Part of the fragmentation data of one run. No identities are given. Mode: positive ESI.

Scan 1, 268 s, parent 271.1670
msms:
- [200.131, 59]
- [225.062, 45]
- [243.062, 72]
- [244.051, 45]
- [253.051, 48]
- [253.085, 89]
- [255.124, 45]
- [256.063, 42]
- [257.005, 100]
- [258.139, 81]

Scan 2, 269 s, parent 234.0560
msms:
- [147.086, 65]
- [205.073, 61]
- [205.139, 41]
- [208.057, 44]
- [208.128, 49]
- [216.064, 100]
- [218.072, 80]
- [219.026, 57]
- [220.029, 76]
- [220.127, 61]

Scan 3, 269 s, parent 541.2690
msms:
- [279.104, 48]
- [342.266, 56]
- [368.138, 50]
- [383.150, 47]
- [406.132, 71]
- [450.069, 48]
- [508.171, 49]
- [523.120, 100]
- [524.175, 74]
- [526.170, 90]

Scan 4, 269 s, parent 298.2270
msms:
- [244.057, 19]
- [268.265, 14]
- [279.246, 20]
- [279.259, 10]
- [280.262, 100]
- [281.037, 13]
- [281.269, 25]
- [282.077, 9]
- [282.242, 32]
- [283.057, 11]

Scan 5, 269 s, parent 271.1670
msms:
- [157.101, 21]
- [214.145, 37]
- [226.112, 28]
- [232.100, 39]
- [243.060, 66]
- [253.083, 100]
- [254.095, 29]
- [257.009, 39]
- [258.138, 45]
- [259.148, 43]

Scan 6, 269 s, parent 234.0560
msms:
- [79.054, 16]
- [164.068, 25]
- [187.113, 18]
- [216.065, 100]
- [217.045, 24]
- [217.056, 31]
- [218.043, 16]
- [220.044, 26]
- [220.076, 18]
- [234.053, 16]

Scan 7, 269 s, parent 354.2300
msms:
- [272.090, 7]
- [276.231, 46]
- [278.247, 10]
- [294.243, 100]
- [295.248, 14]
- [296.256, 9]
- [312.252, 50]
- [336.253, 46]
- [337.254, 8]
- [340.247, 29]

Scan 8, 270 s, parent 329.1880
msms:
- [227.152, 29]
- [249.122, 39]
- [273.158, 43]
- [276.232, 27]
- [282.240, 37]
- [282.264, 28]
- [294.243, 100]
- [301.089, 28]
- [312.251, 59]
- [314.198, 50]

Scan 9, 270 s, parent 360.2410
msms:
- [266.247, 19]
- [278.247, 57]
- [280.263, 28]
- [295.241, 21]
- [296.258, 100]
- [297.260, 22]
- [314.270, 44]
- [326.267, 24]
- [342.263, 47]
- [344.278, 20]

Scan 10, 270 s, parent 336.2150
msms:
- [276.155, 7]
- [276.232, 76]
- [277.235, 10]
- [278.248, 35]
- [279.252, 7]
- [294.242, 100]
- [296.259, 19]
- [304.231, 6]
- [318.241, 12]
- [322.238, 20]

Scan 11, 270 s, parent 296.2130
msms:
- [250.255, 16]
- [252.227, 9]
- [268.259, 20]
- [277.235, 27]
- [278.247, 73]
- [279.250, 13]
- [280.262, 100]
- [281.081, 7]
- [281.262, 11]
- [281.275, 6]

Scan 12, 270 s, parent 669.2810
msms:
- [109.064, 61]
- [135.044, 12]
- [166.049, 27]
- [248.089, 18]
- [274.106, 100]
- [275.110, 16]
- [296.256, 21]
- [314.267, 26]
- [342.264, 30]
- [360.276, 37]

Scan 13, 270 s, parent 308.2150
msms:
- [252.231, 4]
- [264.233, 13]
- [264.269, 40]
- [265.271, 4]
- [266.248, 9]
- [276.232, 25]
- [281.080, 5]
- [282.242, 7]
- [290.250, 5]
- [294.242, 100]

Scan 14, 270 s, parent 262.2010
msms:
- [95.088, 15]
- [150.093, 15]
- [152.145, 11]
- [164.107, 100]
- [166.087, 14]
- [179.113, 12]
- [180.101, 62]
- [194.115, 14]
- [207.033, 19]
- [222.103, 16]

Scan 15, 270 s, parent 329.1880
msms:
- [264.232, 16]
- [266.246, 25]
- [276.231, 39]
- [282.243, 48]
- [283.245, 15]
- [294.242, 100]
- [295.242, 17]
- [300.255, 23]
- [312.252, 56]
- [313.252, 10]

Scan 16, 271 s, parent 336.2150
msms:
- [276.232, 73]
- [277.233, 10]
- [278.247, 42]
- [279.249, 6]
- [294.243, 100]
- [296.257, 16]
- [304.225, 7]
- [318.246, 9]
- [322.236, 20]
- [322.273, 8]

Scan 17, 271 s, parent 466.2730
msms:
- [124.039, 13]
- [193.121, 22]
- [211.133, 14]
- [347.087, 16]
- [417.144, 16]
- [421.124, 13]
- [426.143, 13]
- [440.111, 12]
- [449.211, 15]
- [466.279, 100]

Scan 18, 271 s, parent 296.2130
msms:
- [93.069, 7]
- [133.101, 7]
- [260.236, 7]
- [268.264, 13]
- [269.082, 7]
- [277.236, 73]
- [278.246, 100]
- [279.251, 26]
- [280.263, 19]
- [282.233, 12]

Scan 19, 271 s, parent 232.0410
msms:
- [177.049, 67]
- [185.078, 61]
- [188.075, 100]
- [192.097, 60]
- [193.106, 68]
- [203.030, 84]
- [205.081, 70]
- [206.126, 63]
- [214.057, 69]
- [218.016, 61]

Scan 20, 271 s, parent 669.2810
msms:
- [109.065, 76]
- [166.049, 40]
- [248.091, 13]
- [274.106, 100]
- [275.110, 26]
- [296.258, 25]
- [314.266, 24]
- [342.260, 30]
- [360.275, 48]
- [651.388, 19]

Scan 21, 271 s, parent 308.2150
msms:
- [264.232, 14]
- [264.271, 4]
- [266.247, 6]
- [276.231, 27]
- [281.079, 4]
- [282.240, 9]
- [292.228, 6]
- [292.260, 3]
- [293.233, 3]
- [294.242, 100]

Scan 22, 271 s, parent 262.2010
msms:
- [148.074, 16]
- [150.090, 83]
- [164.106, 100]
- [165.104, 22]
- [166.086, 59]
- [177.980, 16]
- [180.102, 43]
- [182.152, 15]
- [233.089, 14]
- [246.217, 21]

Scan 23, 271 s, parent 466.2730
msms:
- [271.067, 100]
- [311.106, 66]
- [403.226, 72]
- [407.172, 72]
- [411.178, 75]
- [417.145, 64]
- [423.065, 65]
- [423.187, 94]
- [438.232, 81]
- [450.124, 67]

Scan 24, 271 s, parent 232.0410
msms:
- [121.059, 54]
- [175.004, 100]
- [176.073, 52]
- [187.047, 56]
- [191.059, 63]
- [193.047, 85]
- [204.060, 71]
- [205.047, 85]
- [205.090, 49]
- [216.076, 93]

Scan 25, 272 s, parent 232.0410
msms:
- [147.048, 57]
- [161.080, 63]
- [162.012, 66]
- [176.110, 74]
- [177.050, 59]
- [190.082, 93]
- [200.098, 100]
- [207.113, 78]
- [213.056, 66]
- [232.040, 63]

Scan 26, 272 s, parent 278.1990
msms:
- [260.237, 100]

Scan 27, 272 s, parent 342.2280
msms:
- [133.101, 1]
- [278.248, 40]
- [279.250, 8]
- [280.261, 2]
- [296.259, 100]
- [297.262, 21]
- [298.264, 2]
- [306.243, 3]
- [324.253, 15]
- [325.256, 3]

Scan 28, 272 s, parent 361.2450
msms:
- [266.248, 18]
- [278.248, 55]
- [279.249, 15]
- [280.262, 13]
- [296.259, 100]
- [297.262, 24]
- [314.269, 52]
- [324.254, 13]
- [342.264, 52]
- [343.267, 13]

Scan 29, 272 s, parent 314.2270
msms:
- [266.247, 27]
- [267.250, 8]
- [268.262, 32]
- [269.266, 7]
- [278.248, 49]
- [279.245, 16]
- [284.258, 49]
- [285.261, 11]
- [296.258, 100]
- [297.261, 27]

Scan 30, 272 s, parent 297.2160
msms:
- [113.095, 3]
- [133.101, 4]
- [260.238, 3]
- [268.263, 19]
- [269.267, 3]
- [278.248, 100]
- [279.251, 23]
- [280.261, 14]
- [281.265, 3]

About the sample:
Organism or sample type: Lecanicillium psalliotae
MS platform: Xevo TQ MS
Strain: H35
Medium: brown rice
Title: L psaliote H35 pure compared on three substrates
